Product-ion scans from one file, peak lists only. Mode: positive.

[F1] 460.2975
{"ms2": [[59.060, 100], [69.033, 38], [79.054, 38], [81.034, 33], [107.088, 40], [119.085, 98], [175.148, 38], [289.115, 52], [432.149, 62]]}

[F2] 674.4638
{"ms2": [[57.070, 45], [59.060, 100], [121.064, 65], [161.081, 87], [163.111, 28], [231.070, 43], [237.077, 28], [321.016, 45], [337.073, 35], [471.237, 97]]}

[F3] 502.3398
{"ms2": [[59.060, 5], [269.114, 100], [324.094, 5]]}

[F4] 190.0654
{"ms2": [[149.082, 1], [175.077, 1], [190.065, 100]]}

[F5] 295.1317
{"ms2": [[109.101, 100], [109.968, 34], [141.091, 57], [141.863, 46], [154.086, 34], [185.133, 42], [209.097, 34], [211.072, 42], [235.112, 31], [253.027, 29]]}

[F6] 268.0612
{"ms2": [[59.060, 100], [115.978, 4], [140.080, 14], [151.955, 9], [174.031, 11], [210.008, 24]]}

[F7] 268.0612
{"ms2": [[59.060, 100], [115.978, 48], [174.031, 26], [210.008, 46]]}

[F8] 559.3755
{"ms2": [[59.060, 100], [93.057, 7], [311.293, 40], [331.116, 17], [539.459, 12]]}

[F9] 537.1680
{"ms2": [[55.054, 34], [73.047, 29], [148.065, 85], [155.155, 76], [327.969, 33], [342.016, 100], [348.967, 38], [369.000, 60], [373.931, 63]]}

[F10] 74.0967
{"ms2": [[56.051, 1], [74.096, 100]]}

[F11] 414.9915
{"ms2": [[119.086, 100]]}

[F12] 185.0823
{"ms2": [[126.967, 1], [157.102, 1], [185.082, 100]]}

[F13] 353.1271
{"ms2": [[113.107, 16], [180.043, 74], [196.017, 5], [196.072, 100], [199.990, 16], [217.025, 28], [275.038, 8], [302.989, 8]]}

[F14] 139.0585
{"ms2": [[139.058, 100]]}

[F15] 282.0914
{"ms2": [[57.070, 83], [67.054, 94], [72.080, 70], [114.091, 45], [141.127, 100], [162.128, 97], [164.144, 99], [167.143, 78], [189.930, 65], [237.137, 30]]}

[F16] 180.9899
{"ms2": [[53.038, 76], [81.056, 41], [146.060, 60], [147.063, 100], [174.092, 40]]}

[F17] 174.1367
{"ms2": [[127.125, 39], [128.131, 100]]}

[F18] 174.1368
{"ms2": [[128.131, 7], [144.102, 100], [145.106, 9]]}

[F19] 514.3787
{"ms2": [[71.085, 100], [80.054, 46], [89.060, 71], [117.090, 34], [133.086, 46]]}

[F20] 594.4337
{"ms2": [[58.065, 83], [59.060, 31], [80.050, 100], [87.044, 36], [101.060, 33], [209.081, 62], [271.118, 54], [281.131, 60], [315.112, 30], [552.326, 36]]}

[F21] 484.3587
{"ms2": [[179.114, 48], [199.042, 86], [215.884, 70], [225.093, 100]]}

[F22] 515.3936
{"ms2": [[59.060, 2], [119.086, 1], [182.974, 1], [196.070, 1], [207.010, 1], [249.020, 1], [268.163, 1], [311.168, 1], [471.348, 1], [515.393, 100]]}

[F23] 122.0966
{"ms2": [[76.103, 2], [122.096, 100]]}

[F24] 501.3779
{"ms2": [[59.060, 2], [83.086, 3], [109.101, 2], [279.105, 3], [393.226, 2], [501.376, 100]]}

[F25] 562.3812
{"ms2": [[86.105, 100], [117.091, 80]]}

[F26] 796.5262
{"ms2": [[60.081, 5], [86.096, 34], [125.000, 13], [184.073, 100], [185.076, 5]]}

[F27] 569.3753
{"ms2": [[59.060, 100], [69.033, 45], [210.135, 91]]}

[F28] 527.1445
{"ms2": [[191.040, 100]]}

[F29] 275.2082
{"ms2": [[88.075, 21], [89.082, 55], [194.081, 81], [196.034, 56], [210.970, 32], [215.130, 100], [227.254, 49], [246.138, 34], [257.111, 33], [257.267, 77]]}

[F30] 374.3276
{"ms2": [[74.060, 5], [88.075, 14], [148.050, 7], [176.082, 55], [255.232, 100], [312.326, 14], [326.343, 19], [354.052, 6], [356.351, 5], [374.327, 21]]}

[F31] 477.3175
{"ms2": [[59.061, 70], [95.086, 86], [137.132, 99], [157.101, 100]]}

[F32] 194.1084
{"ms2": [[122.090, 13], [135.044, 6], [150.085, 85], [150.118, 5], [151.091, 7], [194.109, 100]]}

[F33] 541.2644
{"ms2": [[93.070, 100], [239.088, 95], [541.262, 64]]}

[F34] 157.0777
{"ms2": [[113.071, 5], [139.067, 100], [157.076, 44]]}

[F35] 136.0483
{"ms2": [[108.083, 4], [136.048, 100]]}

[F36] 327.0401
{"ms2": [[84.960, 27], [89.965, 31], [146.993, 68], [175.013, 29], [177.026, 33], [190.983, 28], [193.054, 45], [237.044, 100], [265.005, 90], [281.033, 30]]}

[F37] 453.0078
{"ms2": [[137.000, 10], [153.103, 100], [171.070, 9], [233.069, 51], [251.034, 16], [326.911, 11], [343.040, 11], [347.149, 7], [364.211, 28]]}

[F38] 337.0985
{"ms2": [[90.976, 5], [162.032, 10], [180.044, 100], [226.033, 5], [228.982, 8], [244.957, 17], [299.198, 4]]}

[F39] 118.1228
{"ms2": [[118.065, 2], [118.088, 77], [118.123, 100]]}

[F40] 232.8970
{"ms2": [[96.922, 100], [113.107, 27], [144.103, 64], [163.039, 35], [217.096, 48]]}

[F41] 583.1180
{"ms2": [[99.093, 13], [180.043, 23], [217.025, 74], [282.900, 13], [317.907, 13], [322.963, 29], [409.070, 12], [411.061, 100], [412.065, 17], [432.972, 28]]}

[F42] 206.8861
{"ms2": [[62.929, 87], [72.080, 100], [78.935, 26], [88.021, 38], [144.102, 56], [145.105, 80], [182.058, 45]]}

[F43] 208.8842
{"ms2": [[124.922, 100]]}

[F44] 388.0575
{"ms2": [[61.082, 17], [94.026, 29], [125.021, 100], [166.968, 18], [175.100, 34], [177.127, 18], [184.094, 81], [273.192, 12], [346.189, 13], [373.263, 30]]}

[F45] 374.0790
{"ms2": [[222.978, 90], [223.984, 64], [227.006, 54], [228.009, 46], [240.988, 44], [245.945, 44], [337.050, 52], [338.060, 56], [356.981, 100], [374.080, 53]]}

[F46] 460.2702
{"ms2": [[69.033, 100], [140.107, 59]]}

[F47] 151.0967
{"ms2": [[89.060, 100], [108.081, 37]]}

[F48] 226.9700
{"ms2": [[54.034, 63], [55.055, 69], [81.070, 52], [82.065, 100], [154.905, 51], [155.081, 42], [199.112, 39], [207.097, 40], [209.158, 71], [210.189, 48]]}

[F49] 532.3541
{"ms2": [[58.041, 63], [59.060, 81], [85.101, 80], [89.060, 100], [123.081, 70], [208.122, 41], [412.311, 62]]}

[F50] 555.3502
{"ms2": [[56.049, 35], [59.061, 100], [221.133, 40], [226.020, 16]]}

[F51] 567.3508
{"ms2": [[59.061, 83], [73.076, 86], [127.131, 49], [138.038, 82], [179.167, 100], [189.055, 96], [210.066, 65], [271.097, 68]]}

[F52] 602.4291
{"ms2": [[69.070, 28], [105.070, 59], [107.087, 45], [111.044, 66], [138.089, 100], [149.132, 78], [157.104, 42], [236.237, 67], [379.213, 86]]}

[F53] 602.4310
{"ms2": [[59.049, 81], [73.028, 55], [80.054, 50], [87.046, 33], [133.086, 100], [259.155, 92]]}

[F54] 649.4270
{"ms2": [[120.089, 96], [229.104, 100], [445.190, 66]]}

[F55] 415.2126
{"ms2": [[73.047, 100], [91.057, 4], [119.086, 18], [326.966, 31], [344.977, 11]]}

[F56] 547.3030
{"ms2": [[59.060, 100], [133.087, 11], [257.092, 45], [411.333, 14]]}

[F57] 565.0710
{"ms2": [[117.988, 43], [345.986, 100], [357.023, 77], [361.019, 49]]}

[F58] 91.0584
{"ms2": [[50.015, 5], [72.081, 6], [73.048, 50], [91.058, 100]]}

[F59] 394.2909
{"ms2": [[72.937, 45], [105.071, 100], [211.169, 39]]}

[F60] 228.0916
{"ms2": [[81.055, 5], [101.079, 6], [112.076, 6], [180.121, 100], [181.126, 5]]}

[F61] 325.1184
{"ms2": [[59.049, 65], [67.054, 77], [99.044, 91], [147.066, 71], [191.143, 85], [230.248, 100], [267.120, 99], [268.034, 83], [307.145, 66], [321.250, 93]]}

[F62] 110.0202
{"ms2": [[68.993, 65], [72.937, 16], [77.999, 100], [81.937, 4], [82.996, 48], [87.004, 46]]}

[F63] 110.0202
{"ms2": [[68.993, 100], [72.937, 17], [77.999, 89], [82.996, 29], [87.004, 26]]}

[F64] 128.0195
{"ms2": [[86.060, 26], [110.009, 100]]}

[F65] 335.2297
{"ms2": [[87.044, 14], [112.120, 18], [223.078, 17], [253.195, 24], [317.263, 100]]}

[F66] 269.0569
{"ms2": [[59.060, 27], [101.060, 56], [148.112, 43], [157.018, 100], [185.096, 84], [195.117, 75], [223.098, 41]]}

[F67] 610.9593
{"ms2": [[73.047, 100], [112.895, 30], [147.066, 18], [149.045, 13], [222.087, 14], [266.998, 36], [268.005, 21], [281.051, 23], [282.052, 22], [356.070, 13]]}

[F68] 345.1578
{"ms2": [[80.948, 35], [129.993, 30], [146.023, 17], [147.020, 24], [252.888, 40], [253.109, 17], [269.093, 73], [287.103, 100], [326.967, 33]]}

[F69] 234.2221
{"ms2": [[73.028, 100], [78.034, 15], [146.104, 9], [234.222, 34]]}

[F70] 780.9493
{"ms2": [[158.964, 6], [169.061, 100], [237.049, 5], [305.035, 4]]}

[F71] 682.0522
{"ms2": [[247.055, 18], [265.065, 7], [291.045, 12], [315.080, 54], [337.050, 100], [363.983, 11], [390.971, 7], [491.069, 29], [535.057, 15], [579.047, 13]]}

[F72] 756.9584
{"ms2": [[55.054, 5], [146.019, 6], [235.016, 5], [253.024, 9], [273.967, 7], [368.973, 8], [375.070, 7], [412.964, 100], [606.999, 8], [668.979, 48]]}

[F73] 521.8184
{"ms2": [[74.047, 41], [147.065, 32], [154.087, 38], [209.031, 30], [276.833, 38], [283.048, 55], [294.841, 100], [298.360, 59], [314.875, 33], [350.831, 45]]}

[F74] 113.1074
{"ms2": [[56.061, 1], [96.082, 1], [99.910, 1], [113.107, 100]]}

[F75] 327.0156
{"ms2": [[99.933, 32], [123.117, 89], [125.937, 58], [133.086, 100], [151.111, 76], [168.868, 64], [181.172, 66], [191.040, 77], [210.039, 54], [236.138, 65]]}

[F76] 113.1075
{"ms2": [[95.025, 1], [113.107, 100]]}

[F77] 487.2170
{"ms2": [[59.060, 18], [108.089, 13], [132.973, 9], [135.081, 10], [287.146, 20], [372.801, 6], [429.310, 9], [487.215, 100]]}

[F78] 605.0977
{"ms2": [[140.068, 5], [196.070, 4], [217.025, 100], [309.167, 5], [350.956, 7], [373.941, 5], [393.938, 7], [411.061, 52], [436.945, 22], [569.021, 6]]}

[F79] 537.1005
{"ms2": [[73.047, 60], [191.041, 43], [196.071, 100], [222.978, 49], [281.050, 37], [290.020, 34], [299.061, 46], [369.059, 38], [374.002, 91], [391.972, 37]]}

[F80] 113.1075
{"ms2": [[84.081, 2], [113.107, 100]]}

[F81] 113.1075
{"ms2": [[96.081, 1], [113.107, 100]]}

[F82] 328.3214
{"ms2": [[72.044, 19], [87.044, 19], [102.091, 27], [103.095, 25], [117.054, 10], [138.088, 14], [149.096, 15], [270.186, 15], [272.169, 12], [328.326, 100]]}

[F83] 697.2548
{"ms2": [[132.080, 36], [191.039, 49], [196.072, 67], [293.961, 41], [294.014, 34], [302.972, 44], [316.027, 100], [325.021, 93], [352.059, 56], [362.002, 48]]}

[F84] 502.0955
{"ms2": [[72.077, 38], [84.081, 45], [117.100, 100], [118.083, 70], [135.110, 60], [179.073, 36], [236.022, 33], [251.980, 41], [281.990, 37], [367.999, 38]]}

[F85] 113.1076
{"ms2": [[79.029, 1], [113.107, 100]]}

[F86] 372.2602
{"ms2": [[283.263, 100]]}

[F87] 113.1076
{"ms2": [[113.107, 100]]}

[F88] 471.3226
{"ms2": [[59.060, 100], [119.086, 25], [131.072, 30], [299.197, 19]]}

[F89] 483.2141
{"ms2": [[89.060, 54], [133.086, 35], [148.049, 58], [163.149, 43], [289.799, 58], [363.182, 100], [406.200, 31], [411.248, 62]]}

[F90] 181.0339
{"ms2": [[79.054, 5], [111.081, 4], [122.108, 4], [122.980, 21], [136.008, 5], [140.991, 52], [150.987, 76], [164.007, 6], [181.033, 100]]}

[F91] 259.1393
{"ms2": [[58.065, 58], [97.102, 71], [167.103, 100]]}

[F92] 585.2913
{"ms2": [[59.060, 100], [69.125, 46], [175.096, 26], [585.287, 58]]}

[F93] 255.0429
{"ms2": [[87.044, 46], [93.069, 73], [117.071, 51], [128.874, 83], [157.101, 45], [170.026, 100], [172.865, 33], [191.144, 76], [214.016, 78]]}

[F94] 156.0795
{"ms2": [[69.045, 9], [85.076, 7], [110.071, 11], [156.082, 100]]}

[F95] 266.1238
{"ms2": [[77.039, 87], [97.969, 100], [110.061, 38], [151.099, 62], [153.055, 58], [248.115, 80], [249.197, 77]]}

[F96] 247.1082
{"ms2": [[229.097, 100], [247.107, 13]]}

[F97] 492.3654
{"ms2": [[89.060, 100], [120.089, 19], [177.113, 21], [212.135, 37], [267.180, 30]]}

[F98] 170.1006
{"ms2": [[129.078, 1], [170.100, 100]]}

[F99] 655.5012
{"ms2": [[120.089, 100], [154.030, 61], [251.088, 87], [283.263, 63], [609.559, 54]]}

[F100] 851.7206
{"ms2": [[67.054, 86], [84.081, 84], [112.088, 86], [120.081, 93], [121.040, 64], [129.107, 94], [130.106, 100], [157.109, 93], [400.903, 87], [557.792, 77]]}

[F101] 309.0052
{"ms2": [[59.049, 6], [83.011, 4], [90.976, 5], [121.101, 5], [173.030, 100]]}

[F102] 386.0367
{"ms2": [[114.111, 30], [180.043, 72], [195.042, 29], [213.980, 25], [234.957, 50], [238.981, 22], [250.964, 100], [306.974, 46], [368.032, 40], [368.247, 34]]}

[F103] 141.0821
{"ms2": [[57.935, 27], [58.933, 22], [66.042, 30], [93.064, 96], [94.070, 19], [97.059, 23], [113.059, 100], [127.971, 60]]}

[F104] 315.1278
{"ms2": [[104.071, 28], [169.047, 66], [169.085, 30], [186.072, 30], [222.026, 27], [225.129, 25], [228.123, 40], [269.946, 65], [270.144, 26], [298.089, 100]]}

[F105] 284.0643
{"ms2": [[89.059, 13], [145.088, 10], [185.996, 9], [189.015, 10], [213.026, 32], [214.046, 10], [218.868, 8], [231.037, 20], [232.057, 17], [284.063, 100]]}

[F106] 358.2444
{"ms2": [[70.065, 90], [86.060, 100], [88.076, 37], [106.086, 80], [111.117, 68], [286.121, 30], [340.359, 33]]}

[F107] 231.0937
{"ms2": [[55.054, 5], [135.080, 3], [153.046, 2], [163.149, 1], [231.093, 100]]}

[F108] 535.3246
{"ms2": [[57.070, 52], [122.989, 45], [155.085, 92], [168.089, 100], [210.019, 34], [283.149, 33], [303.115, 58], [367.160, 87], [423.174, 88]]}

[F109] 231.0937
{"ms2": [[59.061, 4], [77.016, 10], [126.972, 3], [203.066, 4], [231.093, 100]]}

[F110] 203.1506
{"ms2": [[70.065, 73], [72.078, 100], [82.048, 74], [84.961, 100], [131.089, 51], [147.117, 96], [185.140, 81]]}

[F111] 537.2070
{"ms2": [[73.047, 57], [109.101, 59], [191.041, 100], [196.072, 41], [265.019, 54], [282.049, 71], [312.023, 38], [327.966, 38], [342.057, 42], [374.007, 40]]}

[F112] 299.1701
{"ms2": [[95.021, 25], [138.027, 76], [181.133, 12], [187.075, 20], [227.155, 51], [228.161, 100], [264.175, 14], [266.177, 29], [281.201, 61], [299.175, 13]]}

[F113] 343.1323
{"ms2": [[89.060, 98], [97.064, 59], [98.984, 70], [239.089, 61], [240.231, 100], [257.117, 98], [274.231, 67], [285.151, 65], [307.204, 86], [315.200, 64]]}

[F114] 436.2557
{"ms2": [[59.061, 100], [69.036, 14], [113.060, 92]]}

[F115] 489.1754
{"ms2": [[59.060, 100], [63.525, 21], [139.112, 47], [255.120, 61]]}

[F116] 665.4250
{"ms2": [[59.049, 72], [86.105, 49], [89.059, 52], [107.086, 40], [119.085, 33], [129.127, 50], [440.210, 88], [441.223, 100], [497.277, 48], [665.426, 48]]}

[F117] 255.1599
{"ms2": [[57.070, 62], [81.070, 46], [97.065, 73], [105.034, 39], [145.065, 49], [159.086, 27], [209.154, 100], [211.112, 50], [238.028, 66], [240.088, 28]]}

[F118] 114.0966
{"ms2": [[55.054, 1], [86.080, 3], [96.063, 3], [97.070, 1], [114.096, 100]]}
